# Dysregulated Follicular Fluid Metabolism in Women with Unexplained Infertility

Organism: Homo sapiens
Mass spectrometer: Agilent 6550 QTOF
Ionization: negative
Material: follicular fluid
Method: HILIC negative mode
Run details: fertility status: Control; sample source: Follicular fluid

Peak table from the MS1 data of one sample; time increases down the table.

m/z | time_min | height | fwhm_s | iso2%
125.8725 | 4.61 | 1.3e3 | 33 | -
132.9951 | 4.61 | 9.9e2 | 68 | -
159.8594 | 4.65 | 1.2e3 | 63 | -
164.9258 | 4.67 | 1.6e3 | 83 | -
176.9360 | 4.74 | 1.1e3 | 50 | -
201.0557 | 4.75 | 3.1e3 | 15 | -
178.9756 | 4.77 | 1.4e3 | 86 | -
103.0390 | 4.81 | 1.2e4 | 25 | -
146.9375 | 4.81 | 1.2e3 | 62 | -
103.0384 | 4.83 | 1.2e4 | 19 | -
215.0698 | 4.86 | 1.4e3 | 13 | -
190.9271 | 4.90 | 1.0e3 | 81 | -
174.9541 | 4.94 | 7.0e3 | 225 | -
195.0496 | 4.94 | 3.5e3 | 19 | -
198.9199 | 4.95 | 9.9e2 | 20 | -
194.8593 | 5.03 | 1.1e3 | 48 | -
232.7619 | 5.14 | 2.3e3 | 126 | -
234.7599 | 5.16 | 1.8e3 | 119 | -
259.8149 | 5.18 | 1.2e3 | 69 | -
158.9773 | 5.30 | 1.2e3 | 63 | -
145.0490 | 5.35 | 1.7e3 | 26 | -
135.0288 | 5.37 | 2.1e3 | 27 | -
117.0544 | 5.38 | 1.1e4 | 19 | -
230.7644 | 5.38 | 1.2e3 | 101 | -
110.9417 | 5.47 | 1.2e3 | 91 | -
119.0332 | 5.75 | 9.9e2 | 21 | -
164.9265 | 5.87 | 1.2e3 | 77 | -
130.0500 | 5.99 | 1.2e3 | 22 | -
154.9294 | 6.08 | 1.2e3 | 63 | -
116.0334 | 6.10 | 1.3e3 | 20 | -
131.0702 | 6.32 | 1.2e3 | 24 | -
643.2405 | 6.51 | 1.5e3 | 50 | -
608.2666 | 6.54 | 2.1e3 | 62 | -
607.2630 | 6.62 | 5.6e3 | 62 | -
178.9762 | 6.64 | 1.2e3 | 5 | -
368.0571 | 6.67 | 1.0e3 | 21 | -
653.2681 | 6.69 | 4.6e3 | 56 | -
221.8405 | 7.16 | 1.7e3 | 164 | -
117.0179 | 7.23 | 1.5e3 | 23 | -
146.9381 | 7.26 | 1.1e3 | 45 | -
